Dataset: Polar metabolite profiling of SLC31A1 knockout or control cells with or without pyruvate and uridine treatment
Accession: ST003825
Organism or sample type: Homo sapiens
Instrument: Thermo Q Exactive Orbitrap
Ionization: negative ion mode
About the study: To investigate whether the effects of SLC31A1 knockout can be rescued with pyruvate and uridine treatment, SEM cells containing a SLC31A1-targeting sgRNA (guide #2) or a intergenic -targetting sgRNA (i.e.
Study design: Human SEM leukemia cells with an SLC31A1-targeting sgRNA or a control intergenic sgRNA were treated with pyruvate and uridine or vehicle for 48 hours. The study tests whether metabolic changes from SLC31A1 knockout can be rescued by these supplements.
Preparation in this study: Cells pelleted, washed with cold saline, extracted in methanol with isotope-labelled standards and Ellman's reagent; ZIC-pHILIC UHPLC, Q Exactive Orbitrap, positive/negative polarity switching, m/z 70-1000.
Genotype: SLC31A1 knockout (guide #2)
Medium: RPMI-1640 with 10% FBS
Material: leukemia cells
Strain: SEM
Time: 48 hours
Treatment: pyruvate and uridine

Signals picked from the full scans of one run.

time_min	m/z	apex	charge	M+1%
9.14	575.035	9.2e4	-	-
9.15	188.056	6.8e5	-	-
9.15	345.058	5.3e5	-	-
9.15	197.007	4.3e5	-	-
9.15	327.048	4.1e5	-	-
9.15	231.062	2.5e5	-	-
9.15	255.062	2.1e5	-	-
9.15	262.018	2.0e5	-	-
9.15	411.105	2.0e5	-	-
9.15	361.078	1.9e5	-	-
9.15	166.044	1.8e5	-	-
9.15	246.034	1.8e5	-	-
9.15	317.052	1.8e5	-	-
9.15	417.067	1.7e5	-	-
9.15	322.079	1.6e5	-	-
9.17	461.075	9.0e5	-	-
9.17	393.048	9.9e5	-	-
9.17	287.041	5.1e5	1	5
9.17	507.080	4.7e5	-	-
9.17	219.051	4.5e5	-	-
9.17	259.046	3.7e5	-	-
9.17	149.046	3.2e5	-	-
9.17	381.068	2.8e5	-	-
9.17	317.033	2.5e5	-	-
9.17	395.064	2.5e5	-	-
9.17	398.003	2.2e5	-	-
9.17	321.082	1.9e5	-	-
9.17	145.051	1.9e5	-	-
9.17	458.039	1.8e5	-	-
9.17	481.083	1.7e5	-	-
9.17	499.095	1.6e5	-	-
9.17	389.034	1.6e5	-	-
9.17	365.995	1.4e5	-	-
9.17	275.093	1.2e5	-	-
9.17	242.176	1.2e5	-	-
9.17	233.031	1.1e5	-	-
9.17	382.985	1.1e5	-	-
9.17	262.056	1.1e5	-	-
9.17	442.093	1.0e5	-	-
9.17	263.089	1.0e5	-	-
9.17	380.093	1.0e5	-	-
9.17	283.067	9.9e4	-	-
9.17	311.015	8.8e4	-	-
9.17	408.086	8.7e4	-	-
9.17	372.031	8.5e4	-	-
9.20	71.014	1.1e6	-	-
9.20	235.046	5.0e5	-	-
9.20	337.042	4.6e5	-	-
9.20	139.023	4.5e5	-	-
9.20	122.025	4.2e5	-	-
9.20	125.024	2.7e5	-	-
9.20	290.991	1.4e5	-	-
9.20	236.998	1.3e5	-	-
9.20	471.102	1.3e5	-	-
9.20	284.268	1.1e5	-	-
9.20	273.062	9.6e4	-	-
9.20	433.061	8.9e4	-	-
9.20	279.073	8.3e4	-	-
9.20	647.139	8.3e4	-	-
9.20	260.992	8.0e4	-	-
9.20	290.088	7.8e4	-	-
9.22	335.043	8.5e5	-	-
9.22	257.981	7.3e5	-	-
9.22	292.067	6.0e5	-	-
9.22	347.043	5.5e5	-	-
9.22	221.030	5.4e5	-	-
9.22	381.048	3.4e5	-	-
9.22	363.038	3.3e5	-	-
9.22	392.052	3.0e5	-	-
9.22	187.025	2.9e5	-	-
9.22	319.048	2.6e5	-	-
9.22	334.047	2.6e5	-	-
9.22	234.992	2.4e5	-	-
9.22	223.046	2.3e5	-	-
9.22	201.982	2.0e5	-	-
9.22	367.089	1.9e5	-	-
9.22	118.030	1.8e5	-	-
9.22	362.041	1.4e5	-	-
9.22	100.012	1.4e5	-	-
9.22	468.101	1.4e5	-	-
9.22	393.093	1.2e5	-	-
9.22	322.079	1.2e5	-	-
9.22	407.063	1.1e5	-	-
9.22	360.026	9.3e4	-	-
9.22	301.042	8.6e4	-	-
9.22	297.083	8.6e4	-	-
9.22	318.051	8.0e4	-	-
9.24	254.991	3.2e5	-	-
9.24	361.022	2.8e5	-	-
9.24	408.060	2.3e5	-	-
9.24	505.064	1.3e5	-	-
9.25	127.999	3.9e5	-	-
9.25	460.078	3.3e5	-	-
9.25	331.031	3.2e5	1	8
9.25	130.015	2.8e5	-	-
9.25	171.030	2.4e5	-	-
9.25	462.078	2.1e5	-	-
9.25	265.020	2.1e5	-	-
9.25	682.133	2.0e5	1	49
9.25	151.994	1.8e5	-	-
9.25	125.002	1.7e5	-	-
9.25	387.068	1.6e5	-	-
9.25	365.054	1.5e5	-	-
9.25	382.965	1.4e5	-	-
9.25	373.079	1.3e5	-	-
9.25	322.981	1.2e5	-	-
9.25	243.062	1.1e5	-	-
9.25	551.068	1.0e5	-	-
9.25	465.089	9.9e4	-	-
9.25	362.110	9.4e4	-	-
9.25	567.120	8.0e4	-	-
9.25	338.975	7.1e4	-	-
9.27	251.041	3.6e5	1	5
9.27	161.009	6.0e5	-	-
9.27	279.939	3.6e5	-	-
9.27	278.947	2.9e5	-	-
9.27	142.015	1.9e5	-	-
9.27	302.052	1.8e5	-	-
9.27	394.052	1.5e5	-	-
9.27	259.985	1.2e5	-	-
9.27	366.989	1.0e5	-	-
9.27	278.002	9.4e4	-	-
9.27	232.946	9.4e4	-	-
9.27	488.074	8.9e4	-	-
9.27	426.098	8.6e4	-	-
9.27	338.045	8.4e4	-	-
9.27	352.015	8.4e4	-	-
9.27	315.013	8.3e4	-	-
9.27	338.074	7.7e4	-	-
9.29	523.075	1.2e5	-	-
9.30	165.020	4.2e5	-	-
9.30	335.043	3.8e5	-	-
9.30	185.969	1.7e5	-	-
9.30	183.030	1.6e5	-	-
9.30	277.144	1.3e5	-	-
9.30	276.073	1.3e5	-	-
9.30	152.035	1.3e5	-	-
9.30	327.033	9.6e4	-	-
9.30	230.986	9.2e4	-	-
9.30	230.067	9.0e4	-	-
9.30	371.063	7.2e4	-	-
9.32	175.089	1.2e6	-	-
9.32	174.964	1.1e6	-	-
9.32	278.060	8.5e5	-	-
9.32	295.067	4.8e5	1	20
9.32	293.052	4.7e5	-	-
9.32	174.959	4.3e5	-	-
9.32	324.066	3.5e5	-	-
9.32	405.068	3.1e5	-	-
9.32	141.019	2.6e5	-	-
9.32	377.073	2.6e5	-	-
9.32	193.008	2.6e5	-	-
9.32	349.042	2.5e5	-	-
9.32	136.040	2.4e5	-	-
9.32	322.050	2.1e5	-	-
9.32	451.090	1.9e5	-	-
9.32	355.052	1.5e5	-	-
9.32	286.919	1.4e5	-	-
9.32	515.089	1.4e5	-	-
9.32	427.074	1.4e5	-	-
9.32	451.073	1.3e5	-	-
9.32	313.078	1.1e5	-	-
9.32	371.084	1.0e5	-	-
9.32	575.108	1.0e5	-	-
9.32	226.036	9.0e4	-	-
9.32	508.084	8.2e4	-	-
9.32	459.060	8.1e4	-	-
9.32	243.015	7.2e4	-	-
9.34	451.096	8.9e4	-	-
9.35	104.035	8.9e5	-	-
9.35	146.040	3.8e5	-	-
9.35	363.057	3.4e5	1	11
9.35	178.992	3.4e5	-	-
9.35	427.959	3.4e5	-	-
9.35	199.025	2.9e5	-	-
9.35	153.019	2.8e5	-	-
9.35	148.994	2.7e5	-	-
9.35	278.999	2.3e5	-	-
9.35	233.030	1.8e5	-	-
9.35	345.083	1.6e5	-	-
9.35	150.002	1.5e5	-	-
9.35	229.959	1.3e5	-	-
9.35	171.139	1.3e5	-	-
9.35	232.046	1.2e5	-	-
9.35	199.171	1.1e5	-	-
9.35	238.979	9.9e4	-	-
9.35	376.089	7.9e4	-	-
9.35	571.054	7.7e4	-	-
9.37	102.056	1.0e6	-	-
9.37	381.981	4.5e5	-	-
9.37	425.094	3.7e5	-	-
9.37	283.264	3.7e5	-	-
9.37	309.046	2.6e5	-	-
9.37	279.061	1.8e5	-	-
9.37	394.065	1.6e5	-	-
9.37	381.105	1.5e5	-	-
9.37	120.999	1.4e5	-	-
9.37	155.035	1.2e5	-	-
9.37	110.991	1.2e5	-	-
9.37	467.086	1.1e5	-	-
9.37	174.013	1.0e5	-	-
9.37	223.046	9.7e4	-	-
9.37	285.025	9.6e4	-	-
9.37	273.092	8.1e4	-	-
9.37	609.116	8.0e4	-	-
9.37	537.110	7.5e4	-	-
9.39	479.085	8.3e4	-	-
9.40	74.025	9.0e5	-	-
9.40	152.060	8.9e5	-	-
9.40	344.061	2.8e5	-	-
9.40	229.035	2.5e5	-	-
9.40	273.025	2.3e5	-	-
9.40	123.009	2.0e5	-	-
9.40	96.009	1.9e5	-	-
9.40	102.020	1.6e5	-	-
9.40	108.042	1.4e5	-	-
9.40	151.051	1.4e5	-	-
9.40	279.072	1.1e5	-	-
9.40	293.176	9.4e4	-	-
9.40	280.983	9.1e4	-	-
9.40	315.082	8.6e4	-	-
9.40	409.011	7.5e4	-	-
9.40	294.055	7.4e4	-	-
9.42	218.031	7.5e5	-	-
9.42	121.030	5.0e5	-	-
9.42	130.051	4.2e5	-	-
9.42	147.043	2.5e5	-	-
9.42	183.971	2.4e5	-	-
9.42	350.073	2.1e5	-	-
9.42	390.081	2.0e5	-	-
9.42	188.056	1.4e5	-	-
9.42	143.108	1.4e5	-	-
9.42	535.027	1.3e5	-	-
9.42	177.004	1.0e5	-	-
9.42	375.057	7.9e4	-	-
9.45	201.040	2.9e5	-	-
9.45	168.028	2.7e5	-	-
9.45	428.951	2.2e5	-	-
9.45	123.056	1.5e5	-	-
9.45	325.067	8.5e4	-	-
9.45	505.144	8.3e4	-	-
9.45	175.005	8.2e4	-	-
9.45	493.064	7.7e4	-	-
9.46	534.123	3.6e5	1	25
9.46	227.961	3.3e5	-	-
9.47	214.049	1.4e6	-	-
9.47	201.982	1.8e5	-	-
9.47	265.020	1.5e5	-	-
9.47	121.041	1.3e5	-	-
9.47	185.112	1.2e5	-	-
9.49	78.959	7.1e5	-	-
9.49	205.035	3.3e5	-	-
9.49	401.017	2.1e5	-	-
9.49	358.091	1.8e5	-	-
9.49	329.112	1.7e5	-	-
9.49	144.030	1.2e5	-	-
9.49	227.202	8.2e4	-	-
9.49	127.040	8.1e4	-	-
9.52	154.028	5.5e5	-	-
9.52	550.117	4.4e5	1	27
9.52	154.003	2.0e5	-	-
9.52	280.036	1.9e5	-	-
9.52	84.009	1.3e5	-	-
9.54	374.086	7.0e5	-	-
9.54	218.036	5.7e5	-	-
9.54	122.985	4.3e5	-	-
9.54	251.024	4.2e5	-	-
9.54	225.065	2.2e5	-	-
9.54	95.962	2.1e5	-	-
9.54	508.055	1.9e5	-	-
9.54	220.033	1.9e5	-	-
9.54	167.035	1.7e5	-	-
9.54	200.998	1.6e5	-	-
9.54	118.051	1.6e5	-	-
9.54	283.067	1.3e5	-	-
9.54	228.064	1.3e5	-	-
9.54	236.998	9.7e4	-	-
9.54	162.041	9.7e4	-	-
9.54	107.999	9.0e4	-	-
9.54	140.035	8.3e4	-	-
9.54	197.913	8.3e4	-	-
9.56	246.062	1.3e5	-	-
9.57	137.041	7.6e5	-	-
9.57	686.125	7.4e5	1	27
9.57	175.034	6.8e5	-	-
9.57	257.981	4.9e5	-	-
9.57	135.056	3.5e5	-	-
9.57	152.012	2.9e5	-	-
9.57	72.993	2.7e5	-	-
9.57	242.080	2.4e5	-	-
9.57	114.020	1.9e5	-	-
9.57	319.079	1.6e5	-	-
9.57	138.986	1.3e5	-	-
9.57	193.062	1.2e5	-	-
9.57	160.062	1.1e5	-	-
9.57	153.946	1.1e5	-	-
9.57	179.056	1.1e5	-	-
9.57	128.007	1.0e5	-	-
9.57	226.049	9.5e4	-	-
9.57	112.004	9.0e4	-	-
9.57	733.187	8.0e4	-	-
9.59	317.015	7.2e4	-	-
9.59	307.065	9.1e5	1	8
9.59	108.004	2.8e5	-	-
9.59	154.004	2.0e5	-	-
9.59	118.998	1.7e5	-	-
9.59	156.996	1.2e5	-	-
9.59	152.035	1.0e5	-	-
9.59	257.030	9.2e4	-	-
9.59	171.103	7.7e4	-	-
9.59	154.994	7.2e4	-	-
9.61	335.043	5.2e5	-	-
9.61	433.081	2.4e5	1	29
9.61	331.049	2.1e5	-	-
9.61	413.066	1.5e5	1	35
9.61	334.047	1.3e5	-	-
9.62	319.031	1.0e6	1	12
9.62	291.084	3.6e5	-	-
9.62	393.068	3.4e5	-	-
9.62	432.081	2.7e5	-	-
9.62	477.069	2.4e5	-	-
9.62	197.977	1.9e5	-	-
9.62	300.050	1.7e5	-	-
9.62	245.062	1.6e5	-	-
9.62	159.030	1.6e5	-	-
9.62	197.057	1.6e5	-	-
9.62	179.046	1.2e5	-	-
9.62	247.094	1.2e5	-	-
9.62	226.083	1.2e5	-	-
9.62	525.037	1.2e5	1	50
9.62	689.128	1.2e5	-	-
9.62	260.071	1.2e5	-	-
9.62	405.086	1.1e5	-	-
9.62	184.038	1.1e5	-	-
9.62	196.062	9.7e4	-	-
9.62	286.050	8.4e4	-	-
9.62	375.089	8.2e4	-	-
9.62	273.073	7.7e4	-	-
9.64	71.014	6.9e5	-	-
9.64	197.995	2.0e5	-	-
9.64	213.002	1.5e5	-	-
9.64	207.051	1.5e5	-	-
9.64	199.170	1.0e5	-	-
9.64	194.039	1.0e5	-	-
9.64	154.047	9.5e4	-	-
9.64	116.983	8.5e4	-	-
9.64	164.989	7.4e4	-	-
9.64	439.110	7.2e4	-	-
9.64	309.061	7.1e4	-	-
9.67	275.041	1.4e6	-	-
9.67	431.077	1.1e6	-	-
9.67	475.067	8.9e5	1	30
9.67	267.072	5.9e5	1	12
9.67	249.062	5.0e5	1	10
9.67	127.999	4.2e5	-	-
9.67	495.080	2.8e5	-	-
9.67	248.973	2.2e5	-	-
9.67	353.073	1.9e5	1	16
9.67	189.041	1.8e5	-	-
9.67	353.054	1.7e5	-	-
9.67	175.036	1.5e5	-	-
9.67	511.074	1.3e5	-	-
9.67	469.084	1.3e5	-	-
9.67	156.001	1.2e5	-	-
9.67	457.056	9.1e4	-	-
9.67	568.130	8.4e4	-	-
9.67	334.126	7.8e4	-	-
9.67	143.035	7.6e4	-	-
9.67	458.903	7.5e4	-	-
9.67	675.075	7.4e4	-	-
9.69	191.010	1.8e5	-	-
9.69	124.040	1.1e5	-	-
9.69	142.051	9.2e4	-	-
9.69	154.051	8.9e4	-	-
9.69	134.025	8.9e4	-	-
9.69	177.997	8.2e4	-	-
9.69	259.985	7.2e4	-	-
9.71	529.085	1.3e5	-	-
9.72	193.035	9.7e5	-	-
9.72	119.035	8.8e5	-	-
9.72	76.970	5.1e5	-	-
9.72	381.047	4.6e5	-	-
9.72	395.084	2.6e5	-	-
9.72	221.030	2.5e5	-	-
9.72	423.115	1.1e5	-	-
9.72	585.129	9.8e4	-	-
9.72	129.056	9.2e4	-	-
9.72	155.035	8.9e4	-	-
9.72	382.081	8.3e4	-	-
9.74	229.012	1.6e5	-	-
9.74	219.051	7.1e5	-	-
9.74	363.035	6.1e5	-	-
9.74	189.052	3.3e5	-	-
9.74	566.114	2.9e5	1	28
9.74	274.057	2.8e5	-	-
9.74	129.014	1.7e5	-	-
9.74	602.135	1.6e5	1	18
9.74	405.029	1.3e5	-	-
9.74	147.077	1.1e5	-	-
9.74	114.056	1.1e5	-	-
